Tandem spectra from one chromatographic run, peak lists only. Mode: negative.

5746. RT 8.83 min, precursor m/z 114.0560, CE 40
BEGIN PEAKS
114.056=100
94.802=5
70.918=5
END PEAKS

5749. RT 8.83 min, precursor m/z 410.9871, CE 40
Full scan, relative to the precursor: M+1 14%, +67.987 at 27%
BEGIN PEAKS
328.982=4
246.981=23
203.087=79
202.079=100
201.072=23
188.941=3
141.017=16
59.014=26
END PEAKS

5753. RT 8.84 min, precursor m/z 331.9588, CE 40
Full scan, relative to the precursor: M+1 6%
BEGIN PEAKS
249.957=11
203.087=83
202.079=100
201.071=24
143.992=13
61.988=89
END PEAKS

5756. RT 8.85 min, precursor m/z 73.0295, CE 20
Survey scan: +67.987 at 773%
BEGIN PEAKS
63.662=93
54.112=100
END PEAKS

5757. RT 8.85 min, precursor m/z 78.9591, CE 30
BEGIN PEAKS
78.959=100
71.294=17
53.265=19
END PEAKS

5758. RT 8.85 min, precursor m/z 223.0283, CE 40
BEGIN PEAKS
203.087=87
202.079=100
201.072=25
181.035=5
150.009=6
96.958=4
93.001=6
74.991=15
62.901=4
61.989=5
51.960=4
END PEAKS

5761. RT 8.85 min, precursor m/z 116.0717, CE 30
BEGIN PEAKS
116.072=100
99.926=17
END PEAKS

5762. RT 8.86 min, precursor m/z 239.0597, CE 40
BEGIN PEAKS
223.028=100
203.087=38
202.079=46
201.071=12
149.010=5
91.022=10
74.991=8
END PEAKS

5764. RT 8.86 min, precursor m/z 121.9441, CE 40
BEGIN PEAKS
121.944=6
79.018=4
67.018=7
61.988=100
60.935=4
55.996=4
END PEAKS

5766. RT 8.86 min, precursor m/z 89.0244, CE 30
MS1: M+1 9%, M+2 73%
BEGIN PEAKS
89.024=100
78.486=5
68.782=5
END PEAKS

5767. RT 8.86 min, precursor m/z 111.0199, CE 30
BEGIN PEAKS
111.031=35
111.020=100
111.010=32
END PEAKS

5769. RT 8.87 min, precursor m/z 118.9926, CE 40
BEGIN PEAKS
118.993=13
101.924=8
101.006=12
94.981=21
93.021=8
92.013=17
76.970=100
66.010=61
61.988=10
END PEAKS

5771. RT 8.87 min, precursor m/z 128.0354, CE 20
BEGIN PEAKS
128.035=100
76.661=4
74.587=4
73.932=4
END PEAKS

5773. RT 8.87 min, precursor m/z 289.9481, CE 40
BEGIN PEAKS
273.127=4
265.165=4
207.944=4
203.087=79
202.079=100
201.071=22
67.926=4
61.988=63
END PEAKS

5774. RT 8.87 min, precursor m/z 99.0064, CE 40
BEGIN PEAKS
93.922=7
60.002=7
59.014=100
END PEAKS

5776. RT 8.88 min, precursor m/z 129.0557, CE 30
BEGIN PEAKS
129.056=100
117.122=69
61.915=66
END PEAKS

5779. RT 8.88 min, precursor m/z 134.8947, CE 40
BEGIN PEAKS
134.895=100
108.032=16
107.051=2
99.926=5
93.021=11
92.026=1
66.010=27
65.015=1
END PEAKS

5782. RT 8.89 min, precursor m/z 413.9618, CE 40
BEGIN PEAKS
380.167=3
249.957=10
203.087=78
202.079=100
201.071=23
61.988=26
END PEAKS

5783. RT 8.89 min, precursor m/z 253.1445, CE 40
BEGIN PEAKS
209.155=12
203.087=80
202.079=100
201.071=21
61.988=3
END PEAKS

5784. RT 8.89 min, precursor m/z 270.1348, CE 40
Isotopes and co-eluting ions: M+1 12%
BEGIN PEAKS
270.135=5
203.087=76
202.079=100
201.072=20
END PEAKS

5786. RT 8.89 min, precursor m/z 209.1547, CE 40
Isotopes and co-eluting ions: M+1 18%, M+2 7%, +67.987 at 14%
BEGIN PEAKS
209.155=27
203.087=88
202.079=100
201.072=19
121.030=8
END PEAKS

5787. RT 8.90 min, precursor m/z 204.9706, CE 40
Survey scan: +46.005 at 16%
BEGIN PEAKS
204.969=3
203.087=75
202.079=100
201.071=19
182.987=3
142.903=3
119.947=4
109.869=3
99.007=7
61.988=12
59.014=72
51.047=3
END PEAKS

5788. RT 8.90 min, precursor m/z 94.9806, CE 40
BEGIN PEAKS
94.981=66
76.970=100
68.014=8
END PEAKS

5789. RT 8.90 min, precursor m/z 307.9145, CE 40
BEGIN PEAKS
203.087=63
202.079=100
201.071=18
119.947=15
61.988=27
END PEAKS

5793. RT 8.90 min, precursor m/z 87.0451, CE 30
BEGIN PEAKS
87.045=100
87.009=34
END PEAKS

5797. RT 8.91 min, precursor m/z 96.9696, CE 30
BEGIN PEAKS
96.970=77
78.965=18
78.959=100
69.018=18
END PEAKS

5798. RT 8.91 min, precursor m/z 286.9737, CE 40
BEGIN PEAKS
204.971=19
203.087=83
202.218=3
202.079=100
201.071=22
188.940=3
171.176=3
169.932=4
141.017=5
99.006=4
76.109=3
64.916=3
59.014=42
END PEAKS

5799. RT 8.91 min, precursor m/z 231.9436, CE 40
BEGIN PEAKS
203.087=75
202.079=100
201.071=20
146.967=7
92.858=3
61.988=27
END PEAKS

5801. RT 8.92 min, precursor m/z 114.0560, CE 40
BEGIN PEAKS
114.056=100
82.701=5
51.737=5
END PEAKS

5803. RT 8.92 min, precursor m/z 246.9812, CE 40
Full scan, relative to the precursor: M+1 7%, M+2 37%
BEGIN PEAKS
203.087=64
202.079=100
201.072=21
182.989=6
141.017=37
59.014=96
END PEAKS

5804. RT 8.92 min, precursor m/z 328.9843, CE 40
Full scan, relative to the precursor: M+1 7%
BEGIN PEAKS
246.981=24
246.898=6
203.087=74
202.102=6
202.079=100
201.071=20
188.940=4
141.017=26
59.014=47
END PEAKS

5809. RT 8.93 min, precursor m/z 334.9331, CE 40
BEGIN PEAKS
230.759=4
203.087=84
202.079=100
201.072=23
146.966=22
120.149=3
87.013=4
61.988=34
END PEAKS

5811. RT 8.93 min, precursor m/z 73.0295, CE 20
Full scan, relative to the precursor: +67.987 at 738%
BEGIN PEAKS
67.008=94
65.734=100
62.550=88
58.564=90
END PEAKS

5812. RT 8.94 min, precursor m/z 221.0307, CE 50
BEGIN PEAKS
221.031=5
203.087=68
203.050=5
202.079=100
201.072=19
156.921=7
126.062=4
108.939=4
59.014=26
END PEAKS

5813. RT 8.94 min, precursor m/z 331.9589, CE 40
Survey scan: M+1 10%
BEGIN PEAKS
249.956=13
203.087=72
202.079=87
201.071=14
183.204=4
143.991=20
137.105=4
61.988=100
END PEAKS

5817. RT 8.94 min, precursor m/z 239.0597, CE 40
BEGIN PEAKS
223.029=100
203.087=31
202.079=42
201.072=9
149.011=4
93.001=3
91.022=11
74.991=7
END PEAKS

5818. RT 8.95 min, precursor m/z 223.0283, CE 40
BEGIN PEAKS
207.995=5
203.087=77
202.079=100
201.073=23
150.010=8
149.851=4
149.009=7
75.990=4
74.991=14
END PEAKS

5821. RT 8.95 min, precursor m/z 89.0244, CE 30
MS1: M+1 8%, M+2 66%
BEGIN PEAKS
89.024=100
66.244=6
60.501=4
51.345=5
END PEAKS

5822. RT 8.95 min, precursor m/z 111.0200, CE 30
BEGIN PEAKS
111.020=100
68.026=18
END PEAKS

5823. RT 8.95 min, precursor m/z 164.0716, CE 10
BEGIN PEAKS
164.072=100
121.550=20
90.138=22
81.431=23
END PEAKS

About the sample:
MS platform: Thermo Orbitrap Exploris 120
Run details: run type: pooled QC; chromatography: HILIC; Atlantis Premier BEH Z-HILIC Column (2.1 × 100 mm, 1.7 μm); material: Tumor cells
Title: Metabolic Flux Analysis of Glycolysis and the Pentose Phosphate Pathway Using U-¹³C-Glucose Stable Isotope Tracing in Wild-type and sgTIGAR HT-29 Cl.16E Cells
